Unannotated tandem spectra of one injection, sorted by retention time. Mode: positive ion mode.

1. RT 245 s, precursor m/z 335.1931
119.958; 57% / 146.999; 42% / 155.140; 47% / 162.026; 100% / 167.059; 57% /
169.121; 58% / 184.226; 48% / 187.147; 50% / 262.058; 50% / 275.164; 52% /
291.033; 44% / 318.170; 59% / 319.079; 49% / 319.147; 43% / 319.193; 57% /
320.186; 43% / 333.110; 46% / 333.169; 43%

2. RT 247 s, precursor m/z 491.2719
149.058; 83% / 167.068; 82% / 231.128; 68% / 265.151; 97% / 279.180; 65% /
280.119; 82% / 281.056; 76% / 319.101; 71% / 332.918; 68% / 441.233; 74% /
446.100; 82% / 448.394; 83% / 453.326; 68% / 471.740; 88% / 472.315; 67% /
475.318; 100% / 488.218; 68% / 488.249; 67%

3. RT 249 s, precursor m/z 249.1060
82.922; 81% / 133.111; 69% / 135.052; 77% / 141.078; 21% / 150.070; 13% /
166.815; 44% / 193.114; 61% / 201.145; 58% / 215.077; 100% / 219.201; 65% /
228.765; 19% / 229.223; 39% / 231.077; 53% / 233.151; 37% / 247.124; 55%

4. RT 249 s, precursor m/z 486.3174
131.073; 37% / 155.098; 31% / 209.120; 32% / 243.120; 34% / 295.929; 31% /
309.164; 35% / 371.078; 38% / 467.272; 41% / 470.513; 38% / 471.227; 34% /
475.148; 32% / 481.927; 32% / 483.260; 49% / 483.290; 31% / 483.672; 31% /
483.921; 33% / 484.263; 65% / 486.322; 100%

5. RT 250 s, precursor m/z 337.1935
133.065; 21% / 141.097; 23% / 150.058; 35% / 151.121; 33% / 211.137; 22% /
225.074; 22% / 229.096; 24% / 239.096; 24% / 241.150; 25% / 265.141; 25% /
287.138; 25% / 305.162; 25% / 312.821; 23% / 319.115; 27% / 319.197; 22% /
320.678; 35% / 323.113; 24% / 337.195; 100%

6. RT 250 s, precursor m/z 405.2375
183.064; 29% / 199.095; 28% / 209.080; 32% / 219.071; 26% / 230.152; 29% /
240.171; 24% / 251.130; 25% / 293.132; 23% / 297.136; 34% / 307.158; 27% /
309.689; 23% / 349.137; 27% / 350.208; 31% / 366.194; 29% / 371.124; 29% /
389.191; 25% / 389.235; 23% / 405.236; 100%

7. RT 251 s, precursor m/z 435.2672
102.049; 18% / 119.085; 19% / 167.073; 26% / 193.125; 20% / 205.082; 22% /
205.127; 18% / 236.102; 21% / 305.166; 18% / 306.148; 22% / 323.754; 20% /
325.195; 18% / 334.110; 35% / 345.169; 21% / 389.958; 25% / 418.098; 21% /
433.184; 20% / 433.221; 19% / 435.270; 100%

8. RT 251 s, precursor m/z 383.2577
105.913; 62% / 125.148; 69% / 141.132; 68% / 143.109; 60% / 146.105; 69% /
173.081; 64% / 179.087; 100% / 197.072; 60% / 217.060; 61% / 233.056; 64% /
245.079; 67% / 314.114; 65% / 347.225; 74% / 360.273; 75% / 363.161; 67% /
367.217; 79% / 373.198; 67% / 381.183; 62%

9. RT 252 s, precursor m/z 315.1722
105.035; 100% / 107.084; 43% / 121.030; 56% / 125.093; 92% / 130.074; 47% /
149.060; 63% / 151.045; 45% / 158.047; 42% / 173.063; 56% / 200.871; 52% /
209.117; 44% / 216.905; 49% / 261.196; 66% / 275.201; 47% / 281.173; 60% /
296.193; 47% / 310.211; 52% / 313.148; 47%

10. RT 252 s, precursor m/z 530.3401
135.119; 87% / 148.995; 77% / 193.056; 77% / 193.080; 72% / 199.075; 84% /
211.134; 80% / 255.174; 71% / 317.176; 75% / 329.141; 75% / 331.119; 74% /
371.255; 72% / 418.656; 90% / 492.254; 100% / 511.269; 87% / 527.246; 89% /
527.946; 82% / 528.291; 75% / 528.632; 92%

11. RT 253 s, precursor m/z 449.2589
109.031; 20% / 125.101; 16% / 141.014; 19% / 180.903; 16% / 199.100; 17% /
235.097; 18% / 257.139; 20% / 277.099; 16% / 299.677; 17% / 333.172; 20% /
357.246; 17% / 389.231; 17% / 393.224; 28% / 429.211; 19% / 431.213; 27% /
434.270; 17% / 447.269; 28% / 449.262; 100%

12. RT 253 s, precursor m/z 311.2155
119.085; 29% / 135.077; 26% / 153.097; 31% / 173.131; 27% / 188.121; 33% /
189.127; 41% / 193.156; 54% / 207.142; 37% / 209.161; 28% / 211.170; 27% /
217.198; 27% / 257.152; 28% / 268.121; 29% / 269.054; 28% / 274.162; 36% /
275.201; 100% / 309.121; 27% / 309.160; 41%

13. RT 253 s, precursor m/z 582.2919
104.106; 17% / 153.851; 19% / 184.073; 26% / 197.137; 17% / 265.144; 17% /
292.720; 17% / 304.089; 18% / 309.116; 19% / 339.119; 27% / 359.143; 30% /
387.140; 17% / 512.439; 20% / 536.302; 17% / 566.317; 18% / 579.229; 24% /
579.335; 68% / 579.405; 31% / 580.340; 100%

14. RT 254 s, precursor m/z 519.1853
137.060; 10% / 141.085; 11% / 143.109; 15% / 217.084; 10% / 265.170; 13% /
269.747; 11% / 292.161; 12% / 294.045; 10% / 305.103; 10% / 328.195; 11% /
347.146; 13% / 384.186; 12% / 489.150; 11% / 498.491; 13% / 498.705; 12% /
505.242; 14% / 517.270; 15% / 519.192; 100%

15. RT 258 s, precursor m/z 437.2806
123.042; 35% / 149.097; 36% / 167.075; 38% / 213.100; 40% / 218.123; 46% /
240.178; 35% / 275.141; 35% / 277.185; 37% / 391.394; 45% / 398.128; 43% /
399.249; 36% / 419.191; 46% / 421.176; 51% / 421.270; 38% / 434.216; 37% /
435.166; 38% / 435.239; 100% / 435.271; 88%

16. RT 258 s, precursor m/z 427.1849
92.062; 44% / 109.064; 49% / 121.070; 41% / 126.876; 56% / 135.077; 40% /
183.096; 44% / 191.034; 39% / 233.126; 42% / 266.163; 54% / 297.153; 39% /
299.113; 48% / 305.215; 39% / 308.219; 42% / 323.181; 41% / 409.205; 41% /
418.159; 39% / 425.215; 100% / 425.272; 78%

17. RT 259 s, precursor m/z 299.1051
103.073; 20% / 107.047; 18% / 128.058; 21% / 139.076; 18% / 153.075; 21% /
181.063; 18% / 189.118; 18% / 199.064; 18% / 200.065; 21% / 211.076; 19% /
222.078; 19% / 254.081; 22% / 257.246; 29% / 270.080; 20% / 274.066; 18% /
284.104; 28% / 290.147; 25% / 299.108; 100%

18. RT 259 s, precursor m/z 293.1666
137.062; 33% / 140.106; 36% / 161.051; 36% / 187.025; 33% / 194.161; 34% /
197.084; 39% / 203.086; 44% / 205.102; 32% / 209.060; 29% / 210.112; 30% /
213.126; 42% / 224.081; 35% / 259.173; 27% / 274.188; 27% / 278.120; 28% /
279.140; 27% / 291.157; 60% / 293.169; 100%

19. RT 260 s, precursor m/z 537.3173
90.111; 36% / 95.087; 35% / 134.073; 37% / 137.130; 47% / 147.125; 38% /
149.128; 39% / 267.154; 36% / 304.044; 47% / 307.152; 37% / 336.190; 36% /
337.107; 35% / 358.982; 37% / 432.198; 35% / 478.251; 41% / 506.724; 35% /
517.321; 36% / 535.300; 100% / 535.638; 36%

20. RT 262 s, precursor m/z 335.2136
109.060; 49% / 131.084; 62% / 134.103; 51% / 137.069; 59% / 164.867; 52% /
167.072; 100% / 178.068; 49% / 193.122; 62% / 205.056; 54% / 212.072; 62% /
221.084; 57% / 229.072; 66% / 247.744; 52% / 249.895; 52% / 255.205; 52% /
269.188; 77% / 277.182; 82% / 333.218; 56%

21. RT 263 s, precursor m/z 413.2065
125.097; 75% / 148.126; 68% / 159.046; 78% / 175.092; 71% / 191.072; 71% /
215.801; 72% / 237.149; 80% / 245.110; 72% / 270.146; 78% / 323.098; 71% /
324.158; 89% / 333.233; 82% / 350.238; 74% / 354.126; 100% / 364.121; 71% /
375.284; 75% / 377.269; 100% / 390.449; 65%

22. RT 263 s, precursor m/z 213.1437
88.945; 29% / 97.067; 25% / 99.040; 24% / 109.889; 25% / 129.968; 19% /
134.104; 26% / 135.116; 21% / 136.120; 50% / 147.122; 15% / 175.145; 33% /
183.112; 28% / 194.954; 25% / 196.143; 29% / 197.050; 20% / 200.986; 11% /
213.148; 100%

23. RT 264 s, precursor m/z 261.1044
121.068; 57% / 124.975; 75% / 126.032; 94% / 132.992; 58% / 143.080; 69% /
146.060; 69% / 151.077; 65% / 176.100; 62% / 194.119; 78% / 196.193; 68% /
201.102; 54% / 206.098; 100% / 217.084; 55% / 223.090; 58% / 224.874; 60% /
237.035; 89% / 244.836; 58% / 252.115; 81%

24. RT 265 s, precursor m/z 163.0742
105.032; 67% / 106.038; 23% / 119.050; 18% / 125.985; 28% / 138.982; 22% /
139.983; 17% / 145.102; 22% / 147.048; 28% / 163.076; 100%

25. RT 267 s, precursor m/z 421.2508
125.064; 24% / 146.064; 28% / 149.028; 30% / 158.868; 25% / 168.077; 26% /
182.071; 27% / 205.084; 24% / 217.153; 28% / 245.137; 42% / 259.201; 24% /
261.115; 29% / 299.135; 24% / 357.211; 27% / 376.990; 24% / 386.122; 24% /
405.224; 42% / 419.242; 60% / 421.254; 100%

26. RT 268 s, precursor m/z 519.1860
169.100; 38% / 197.131; 35% / 217.019; 46% / 239.127; 39% / 271.098; 36% /
293.152; 36% / 294.165; 33% / 296.097; 39% / 297.169; 39% / 327.190; 34% /
333.240; 34% / 397.183; 43% / 412.153; 39% / 443.053; 35% / 480.988; 37% /
501.268; 60% / 517.276; 100% / 517.316; 65%

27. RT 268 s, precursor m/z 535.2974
101.058; 66% / 129.859; 62% / 143.109; 65% / 149.096; 61% / 151.074; 62% /
185.069; 57% / 249.105; 68% / 281.175; 58% / 319.207; 61% / 336.190; 58% /
358.136; 87% / 381.117; 62% / 403.239; 58% / 453.135; 60% / 490.846; 78% /
519.165; 68% / 532.377; 65% / 533.295; 100%

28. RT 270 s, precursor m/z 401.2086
110.045; 27% / 125.097; 24% / 145.056; 27% / 157.085; 33% / 162.063; 25% /
177.057; 25% / 213.114; 23% / 227.124; 26% / 257.129; 25% / 261.118; 33% /
263.080; 25% / 273.067; 24% / 281.139; 25% / 287.205; 24% / 347.331; 25% /
385.232; 27% / 399.272; 28% / 401.210; 100%

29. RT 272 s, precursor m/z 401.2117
165.048; 52% / 177.086; 38% / 181.044; 45% / 213.111; 39% / 225.953; 40% /
236.082; 62% / 244.145; 38% / 245.138; 38% / 281.149; 45% / 303.163; 57% /
326.107; 49% / 356.050; 65% / 357.110; 38% / 359.231; 44% / 369.221; 38% /
383.198; 100% / 385.228; 41% / 401.213; 93%

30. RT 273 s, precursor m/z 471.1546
135.005; 10% / 149.094; 11% / 151.074; 13% / 168.196; 11% / 175.955; 9% /
244.073; 19% / 266.088; 11% / 274.118; 11% / 309.104; 9% / 321.194; 9% /
345.187; 9% / 373.147; 10% / 387.175; 10% / 433.258; 9% / 437.278; 10% /
439.152; 11% / 469.216; 10% / 471.158; 100%

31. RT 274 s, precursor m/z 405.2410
84.933; 17% / 97.067; 20% / 119.083; 18% / 217.139; 78% / 218.151; 20% /
227.127; 21% / 231.170; 18% / 238.063; 20% / 245.139; 73% / 247.145; 19% /
267.877; 20% / 273.065; 19% / 288.066; 19% / 299.111; 20% / 369.227; 29% /
370.230; 25% / 387.235; 100% / 389.248; 23%

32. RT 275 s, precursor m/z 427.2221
120.053; 47% / 142.096; 52% / 161.994; 58% / 167.064; 46% / 209.117; 47% /
227.166; 53% / 236.086; 63% / 261.102; 53% / 295.159; 45% / 300.162; 49% /
311.151; 56% / 313.187; 54% / 317.176; 45% / 372.237; 46% / 375.080; 57% /
399.181; 46% / 423.688; 54% / 425.241; 100%

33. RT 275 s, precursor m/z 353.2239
99.051; 39% / 120.090; 26% / 165.097; 31% / 183.029; 25% / 193.116; 31% /
210.129; 28% / 218.850; 24% / 224.244; 25% / 236.078; 89% / 245.088; 25% /
248.142; 29% / 284.113; 27% / 289.102; 34% / 305.207; 31% / 317.200; 29% /
319.189; 24% / 335.202; 29% / 351.217; 100%

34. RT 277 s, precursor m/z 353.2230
87.924; 21% / 110.060; 20% / 121.063; 20% / 185.100; 25% / 189.126; 28% /
206.160; 22% / 213.105; 25% / 235.121; 22% / 251.101; 26% / 255.043; 19% /
257.116; 22% / 294.216; 19% / 319.079; 19% / 319.150; 28% / 335.224; 20% /
343.189; 22% / 346.160; 26% / 351.212; 100%

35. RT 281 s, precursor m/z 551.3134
109.072; 42% / 155.108; 30% / 188.058; 30% / 207.099; 30% / 235.078; 27% /
262.122; 29% / 265.163; 29% / 291.151; 27% / 327.881; 30% / 357.276; 33% /
359.246; 28% / 381.113; 30% / 407.235; 34% / 509.995; 30% / 518.313; 29% /
548.273; 33% / 549.304; 100% / 551.310; 64%

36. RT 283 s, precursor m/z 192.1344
78.018; 11% / 91.049; 19% / 106.872; 21% / 119.048; 21% / 123.944; 29% /
125.097; 20% / 127.111; 18% / 143.104; 15% / 176.084; 20% / 177.174; 4% /
192.138; 100%

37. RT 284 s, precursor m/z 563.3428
232.917; 56% / 261.109; 76% / 267.112; 52% / 268.138; 52% / 321.171; 53% /
331.195; 57% / 335.082; 48% / 366.038; 54% / 367.108; 55% / 459.265; 50% /
541.194; 56% / 542.969; 48% / 545.337; 61% / 547.263; 55% / 554.719; 48% /
561.275; 100% / 561.338; 93% / 561.424; 49%

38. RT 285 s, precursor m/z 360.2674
87.008; 72% / 100.986; 84% / 163.080; 72% / 165.128; 76% / 171.102; 62% /
193.044; 100% / 203.128; 67% / 205.769; 57% / 210.989; 60% / 223.140; 59% /
227.070; 69% / 249.153; 64% / 289.175; 57% / 292.270; 60% / 301.139; 59% /
301.194; 59% / 342.239; 71% / 345.235; 59%

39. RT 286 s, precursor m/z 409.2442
121.102; 39% / 140.066; 36% / 142.030; 38% / 155.071; 46% / 163.111; 50% /
165.130; 42% / 206.080; 47% / 231.791; 38% / 235.732; 38% / 287.117; 43% /
301.972; 38% / 328.119; 39% / 348.144; 43% / 354.164; 48% / 373.278; 36% /
389.223; 38% / 391.259; 37% / 407.199; 100%

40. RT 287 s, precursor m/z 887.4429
137.057; 90% / 235.154; 39% / 255.154; 42% / 286.308; 39% / 311.098; 44% /
313.102; 48% / 327.074; 40% / 339.123; 56% / 357.129; 78% / 359.053; 39% /
386.076; 40% / 388.108; 49% / 423.171; 39% / 455.222; 100% / 456.238; 51% /
583.721; 62% / 665.401; 43% / 837.956; 55%

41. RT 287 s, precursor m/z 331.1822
119.011; 22% / 147.088; 18% / 152.066; 24% / 154.046; 22% / 175.105; 18% /
177.088; 100% / 178.096; 19% / 180.135; 21% / 187.065; 19% / 195.102; 23% /
232.076; 23% / 237.057; 19% / 248.063; 18% / 251.041; 26% / 259.201; 23% /
269.073; 21% / 290.127; 23% / 313.246; 21%

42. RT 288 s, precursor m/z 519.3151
93.069; 55% / 133.099; 54% / 149.143; 51% / 217.098; 56% / 288.704; 62% /
313.102; 54% / 326.992; 55% / 329.108; 66% / 344.093; 64% / 353.183; 51% /
374.694; 77% / 433.262; 52% / 435.124; 54% / 482.307; 57% / 502.226; 57% /
504.343; 61% / 517.278; 100% / 517.310; 63%

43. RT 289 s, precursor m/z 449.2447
109.029; 23% / 177.142; 24% / 206.120; 23% / 249.143; 25% / 260.196; 23% /
271.036; 23% / 297.156; 23% / 335.183; 25% / 338.090; 27% / 373.189; 28% /
379.859; 30% / 389.191; 23% / 419.254; 23% / 419.291; 23% / 420.231; 23% /
433.223; 28% / 447.236; 100% / 447.275; 36%

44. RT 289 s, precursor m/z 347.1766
80.872; 70% / 101.957; 66% / 133.099; 75% / 135.077; 69% / 166.101; 64% /
167.109; 64% / 169.989; 57% / 175.111; 72% / 180.218; 58% / 193.130; 78% /
209.114; 63% / 211.134; 64% / 235.026; 67% / 249.149; 55% / 257.075; 69% /
293.216; 51% / 299.180; 60% / 345.170; 100%

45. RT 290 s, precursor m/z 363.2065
110.939; 47% / 133.102; 50% / 150.099; 49% / 157.005; 36% / 173.157; 36% /
211.174; 38% / 250.178; 45% / 274.867; 39% / 319.186; 39% / 329.144; 59% /
343.067; 44% / 345.132; 37% / 346.123; 38% / 346.282; 34% / 360.738; 46% /
361.160; 100% / 361.213; 83% / 363.211; 49%

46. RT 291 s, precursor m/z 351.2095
138.914; 17% / 153.045; 16% / 179.108; 15% / 181.127; 14% / 182.152; 18% /
183.980; 15% / 191.108; 19% / 195.207; 22% / 197.033; 15% / 246.080; 17% /
289.138; 15% / 291.240; 15% / 293.205; 20% / 310.088; 17% / 333.209; 22% /
348.675; 17% / 349.194; 40% / 351.213; 100%

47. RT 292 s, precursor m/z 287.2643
106.036; 13% / 108.062; 10% / 109.062; 13% / 135.051; 11% / 137.932; 14% /
139.073; 13% / 172.074; 13% / 185.992; 10% / 226.216; 100% / 227.221; 34% /
229.111; 10% / 235.081; 14% / 247.136; 13% / 251.192; 10% / 270.240; 44% /
281.162; 12% / 285.218; 11% / 285.284; 10%

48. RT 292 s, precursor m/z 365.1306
92.902; 9% / 145.099; 8% / 155.105; 8% / 167.067; 9% / 202.159; 7% /
203.139; 8% / 204.079; 9% / 213.102; 7% / 221.155; 8% / 223.092; 9% /
224.131; 7% / 240.276; 7% / 249.096; 11% / 313.208; 7% / 349.191; 8% /
363.195; 9% / 363.204; 10% / 365.134; 100%

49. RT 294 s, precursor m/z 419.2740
189.017; 29% / 191.072; 29% / 196.070; 27% / 211.102; 27% / 227.130; 26% /
231.125; 26% / 243.117; 26% / 262.110; 34% / 281.797; 27% / 305.218; 27% /
307.161; 27% / 361.267; 27% / 399.238; 29% / 400.697; 40% / 416.317; 31% /
417.109; 32% / 417.221; 66% / 419.270; 100%

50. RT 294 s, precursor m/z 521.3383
123.046; 30% / 242.072; 24% / 251.858; 25% / 252.146; 22% / 262.097; 23% /
268.167; 29% / 387.242; 24% / 411.232; 25% / 433.702; 26% / 480.466; 34% /
501.290; 24% / 503.293; 23% / 511.786; 26% / 518.295; 30% / 519.259; 47% /
519.294; 40% / 519.392; 24% / 521.338; 100%

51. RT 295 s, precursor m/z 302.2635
93.058; 11% / 121.085; 11% / 134.093; 11% / 145.101; 13% / 163.139; 12% /
171.042; 11% / 200.200; 14% / 236.237; 19% / 246.224; 15% / 248.239; 14% /
251.265; 11% / 264.228; 11% / 265.971; 12% / 266.248; 100% / 267.024; 11% /
267.252; 20% / 285.260; 18% / 286.285; 11%

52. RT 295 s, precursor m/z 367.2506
151.118; 15% / 159.102; 9% / 205.042; 10% / 205.084; 9% / 213.169; 12% /
243.117; 11% / 251.076; 13% / 251.158; 10% / 256.150; 13% / 291.770; 14% /
308.688; 10% / 326.165; 15% / 349.201; 10% / 351.259; 11% / 354.985; 11% /
365.134; 100% / 365.258; 10% / 367.253; 67%

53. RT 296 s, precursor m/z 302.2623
107.068; 20% / 122.000; 25% / 126.858; 17% / 129.075; 21% / 138.059; 21% /
144.080; 23% / 172.102; 19% / 174.877; 24% / 183.115; 16% / 226.117; 21% /
226.162; 18% / 235.127; 18% / 236.241; 33% / 237.242; 22% / 259.125; 27% /
266.247; 100% / 267.248; 35% / 285.292; 20%

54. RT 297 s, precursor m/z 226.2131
93.912; 24% / 97.993; 23% / 100.114; 24% / 107.055; 19% / 109.103; 26% /
124.071; 24% / 127.073; 26% / 151.116; 20% / 175.157; 40% / 180.146; 24% /
191.199; 27% / 193.100; 35% / 193.172; 12% / 209.037; 20% / 209.163; 24% /
211.166; 23% / 218.103; 25% / 226.217; 100%

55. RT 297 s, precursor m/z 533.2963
201.136; 39% / 203.071; 34% / 205.119; 35% / 207.119; 31% / 221.153; 37% /
247.129; 31% / 251.164; 34% / 293.118; 32% / 302.117; 37% / 302.681; 34% /
310.972; 34% / 321.933; 31% / 376.180; 32% / 398.899; 32% / 433.246; 34% /
531.256; 63% / 531.290; 55% / 533.302; 100%

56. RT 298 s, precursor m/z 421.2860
103.055; 28% / 109.104; 29% / 119.083; 25% / 245.197; 25% / 261.195; 29% /
266.098; 32% / 284.140; 38% / 303.093; 26% / 307.189; 28% / 331.133; 25% /
366.099; 28% / 387.274; 29% / 401.243; 30% / 411.163; 25% / 419.242; 98% /
419.275; 63% / 419.363; 31% / 421.288; 100%

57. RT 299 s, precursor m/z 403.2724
93.069; 9% / 125.093; 9% / 133.030; 8% / 149.060; 8% / 171.099; 9% /
190.118; 9% / 211.140; 8% / 213.239; 9% / 226.027; 11% / 226.216; 100% /
227.215; 11% / 270.253; 16% / 279.107; 10% / 305.078; 9% / 318.123; 9% /
324.663; 9% / 326.279; 9% / 360.242; 8%

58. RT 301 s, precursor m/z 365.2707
121.098; 29% / 126.052; 26% / 128.060; 25% / 145.039; 29% / 212.060; 25% /
243.098; 38% / 252.174; 25% / 285.117; 26% / 311.151; 27% / 314.107; 25% /
314.149; 26% / 346.223; 28% / 347.172; 25% / 347.910; 27% / 349.244; 25% /
363.191; 28% / 363.214; 57% / 365.276; 100%

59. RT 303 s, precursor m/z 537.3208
121.070; 34% / 165.123; 32% / 203.080; 34% / 203.892; 29% / 233.096; 30% /
249.077; 30% / 251.120; 29% / 253.143; 30% / 261.086; 37% / 274.085; 31% /
324.169; 29% / 465.290; 38% / 480.482; 44% / 520.231; 30% / 521.267; 34% /
534.319; 71% / 534.350; 60% / 535.319; 100%

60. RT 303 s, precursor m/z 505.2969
139.141; 65% / 202.870; 82% / 231.179; 95% / 243.024; 69% / 249.102; 78% /
281.146; 68% / 321.141; 69% / 334.867; 70% / 364.049; 65% / 427.671; 76% /
428.198; 68% / 470.884; 89% / 471.312; 87% / 475.174; 69% / 502.775; 77% /
503.279; 82% / 503.293; 82% / 503.304; 100%

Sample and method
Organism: Homo sapiens
Mass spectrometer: maXis
Extract: ethanol-water (1:1)
Clinical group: healthy
Method: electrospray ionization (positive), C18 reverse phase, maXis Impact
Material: skin swab
Study: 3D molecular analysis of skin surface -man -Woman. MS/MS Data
